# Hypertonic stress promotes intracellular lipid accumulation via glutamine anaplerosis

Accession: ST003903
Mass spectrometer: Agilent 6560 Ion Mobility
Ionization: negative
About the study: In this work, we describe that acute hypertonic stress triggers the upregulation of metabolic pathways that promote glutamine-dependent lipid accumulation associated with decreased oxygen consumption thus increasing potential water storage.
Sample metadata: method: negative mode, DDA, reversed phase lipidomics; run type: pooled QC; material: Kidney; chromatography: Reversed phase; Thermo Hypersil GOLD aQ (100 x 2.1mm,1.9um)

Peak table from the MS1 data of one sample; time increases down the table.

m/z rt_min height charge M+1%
1270.7601 9.60 8.9e3 1 85
387.2024 9.60 3.7e3 - -
523.4723 9.60 3.6e3 - -
289.0098 9.63 4.3e3 - -
173.0453 9.65 3.8e3 - -
433.0113 9.67 3.3e3 - -
545.0243 9.68 3.6e3 - -
659.0343 9.68 3.5e3 - -
661.0316 9.68 3.3e3 - -
305.0065 9.70 3.6e3 - -
537.0236 9.70 3.6e3 - -
319.0012 9.73 4.0e3 - -
313.0782 9.76 3.5e3 - -
284.9981 9.76 3.5e3 - -
165.0406 9.78 9.0e3 - -
323.0081 9.78 4.4e3 - -
808.5354 9.78 4.0e3 1 55
241.0085 9.78 3.9e3 - -
299.0001 9.78 3.3e3 - -
423.0104 9.80 3.9e3 - -
359.0006 9.80 3.9e3 - -
467.0143 9.80 3.5e3 - -
241.0057 9.80 3.3e3 - -
561.0275 9.81 3.5e3 - -
226.9957 9.83 3.8e3 - -
455.0180 9.83 3.6e3 - -
395.0145 9.83 3.5e3 - -
754.5024 9.86 5.0e3 1 59
308.9998 9.86 4.1e3 - -
301.0072 9.88 3.9e3 - -
738.5071 9.88 3.8e3 1 48
469.0242 9.90 3.3e3 - -
507.4775 9.92 1.0e4 1 41
387.0161 9.92 3.3e3 - -
173.0452 9.98 4.0e3 - -
633.0326 10.00 3.4e3 - -
144.9916 10.01 5.9e3 - -
820.5686 10.03 7.1e3 1 43
597.0315 10.03 3.3e3 - -
818.5511 10.05 5.2e3 - -
176.9979 10.05 4.2e3 - -
236.9972 10.08 4.0e3 - -
331.0004 10.08 3.6e3 - -
281.0014 10.10 4.4e3 - -
846.5849 10.13 8.4e3 1 52
717.5141 10.13 5.9e3 1 50
259.0011 10.13 4.6e3 - -
357.0020 10.13 3.8e3 - -
449.0180 10.13 3.6e3 - -
399.0115 10.13 3.5e3 - -
862.5807 10.15 1.0e4 1 53
401.0103 10.15 3.8e3 - -
665.0350 10.15 3.6e3 - -
543.0270 10.15 3.4e3 - -
487.0188 10.17 3.9e3 - -
817.5030 10.18 7.8e3 1 71
367.0075 10.18 3.3e3 - -
833.0497 10.18 3.3e3 - -
844.5702 10.20 4.3e3 1 71
226.9959 10.20 3.9e3 - -
319.0020 10.21 4.8e3 - -
405.0141 10.21 4.1e3 - -
565.0251 10.21 3.4e3 - -
242.9898 10.21 3.3e3 - -
879.5031 10.23 4.8e3 1 56
754.5030 10.23 3.5e3 - -
324.9992 10.23 3.4e3 - -
287.0002 10.23 3.4e3 - -
276.9917 10.25 3.5e3 - -
539.0269 10.25 3.5e3 - -
353.0081 10.25 3.3e3 - -
391.0052 10.26 4.0e3 - -
307.0029 10.26 3.4e3 - -
867.5184 10.28 3.9e3 - -
485.0110 10.28 3.7e3 - -
269.0005 10.28 3.6e3 - -
345.0094 10.28 3.6e3 - -
465.0138 10.28 3.4e3 - -
311.2955 10.30 1.0e4 1 35
780.5180 10.30 4.2e3 1 53
298.9995 10.30 3.9e3 - -
363.0080 10.30 3.7e3 - -
303.0026 10.30 3.7e3 - -
274.9972 10.30 3.4e3 - -
445.0187 10.30 3.4e3 - -
264.9909 10.31 3.7e3 - -
308.9992 10.33 4.5e3 - -
242.9877 10.33 4.4e3 - -
204.9902 10.33 4.1e3 - -
455.0149 10.33 4.1e3 - -
284.9972 10.33 3.9e3 - -
395.0128 10.33 3.8e3 - -
915.5987 10.35 8.4e3 1 71
1191.7693 10.35 6.4e3 1 89
843.5195 10.35 4.4e3 - -
435.0140 10.36 3.5e3 - -
304.9967 10.36 3.4e3 - -
385.0062 10.36 3.4e3 - -
788.5419 10.38 5.6e3 - -
417.0125 10.38 3.9e3 - -
503.0162 10.38 3.5e3 - -
455.0183 10.38 3.5e3 - -
333.0098 10.40 4.1e3 - -
389.0092 10.40 3.5e3 - -
547.0249 10.40 3.4e3 - -
365.0195 10.42 3.5e3 - -
479.0197 10.42 3.3e3 - -
276.9974 10.42 3.3e3 - -
373.0105 10.43 5.1e3 - -
313.0073 10.43 4.0e3 - -
483.0178 10.43 3.5e3 - -
401.0046 10.43 3.4e3 - -
529.0258 10.45 3.6e3 - -
495.0197 10.45 3.5e3 - -
399.0118 10.45 3.5e3 - -
369.0042 10.46 4.5e3 - -
397.0125 10.46 3.7e3 - -
437.0158 10.46 3.4e3 - -
545.0237 10.46 3.3e3 - -
323.0101 10.48 4.2e3 - -
611.0317 10.48 3.7e3 - -
296.9969 10.48 3.6e3 - -
579.0257 10.48 3.4e3 - -
619.0255 10.48 3.4e3 - -
317.0042 10.48 3.4e3 - -
257.0035 10.48 3.3e3 - -
162.9824 10.50 3.6e3 - -
419.0173 10.50 3.5e3 - -
357.0019 10.51 3.8e3 - -
194.9889 10.53 4.5e3 - -
433.0186 10.53 3.5e3 - -
465.0195 10.53 3.4e3 - -
285.0007 10.53 3.3e3 - -
363.3264 10.54 5.9e3 - -
286.9933 10.54 4.2e3 - -
764.5235 10.54 4.0e3 - -
469.0187 10.54 3.6e3 - -
280.9993 10.56 4.5e3 - -
358.9951 10.56 3.6e3 - -
762.5080 10.56 3.5e3 1 71
433.0113 10.60 3.9e3 - -
321.0034 10.60 3.5e3 - -
308.9998 10.61 4.7e3 - -
731.4868 10.61 4.1e3 - -
519.0227 10.63 3.7e3 - -
678.4711 10.65 4.9e3 1 50
301.0067 10.65 3.7e3 - -
529.0229 10.65 3.3e3 - -
301.0024 10.66 3.3e3 - -
734.4807 10.68 7.2e3 1 39
805.4883 10.68 4.8e3 - -
738.5078 10.68 4.1e3 1 57
515.0184 10.71 3.5e3 - -
421.0122 10.71 3.4e3 - -
381.0108 10.71 3.4e3 - -
564.4032 10.73 1.0e4 1 32
650.4036 10.73 5.8e3 - -
845.5867 10.73 5.0e3 - -
371.0099 10.73 3.4e3 - -
917.5389 10.73 3.4e3 1 62
457.0110 10.73 3.3e3 - -
680.4135 10.74 5.4e3 1 37
527.0227 10.74 3.7e3 - -
254.9878 10.76 3.3e3 - -
269.0030 10.78 3.7e3 - -
401.0058 10.78 3.5e3 - -
327.0026 10.78 3.4e3 - -
461.0161 10.79 4.1e3 - -
666.5100 10.79 3.4e3 - -
485.0186 10.79 3.3e3 - -
291.0064 10.81 5.1e3 - -
405.0156 10.81 4.5e3 - -
383.0112 10.81 4.2e3 - -
355.0160 10.81 4.1e3 - -
391.0046 10.81 3.8e3 - -
469.0213 10.81 3.7e3 - -
431.0108 10.81 3.6e3 - -
928.5412 10.81 3.3e3 - -
351.0075 10.82 4.2e3 - -
477.0181 10.82 3.4e3 - -
505.0141 10.82 3.3e3 - -
433.0160 10.82 3.3e3 - -
537.0199 10.83 3.4e3 - -
321.0076 10.83 3.3e3 - -
753.0412 10.83 3.3e3 - -
927.5364 10.84 5.6e3 - -
423.0090 10.84 3.4e3 - -
353.0092 10.84 3.3e3 - -
313.0787 10.87 7.8e3 - -
165.0406 10.89 4.8e3 - -
511.0233 10.89 3.6e3 - -
299.0109 10.89 3.4e3 - -
898.5621 10.90 5.3e3 1 68
415.0134 10.90 4.0e3 - -
276.9970 10.90 3.5e3 - -
901.5432 10.93 3.4e3 - -
433.0108 10.93 3.4e3 - -
754.5031 10.95 4.8e3 1 53
761.5340 10.95 3.9e3 1 50
369.0039 10.97 3.7e3 - -
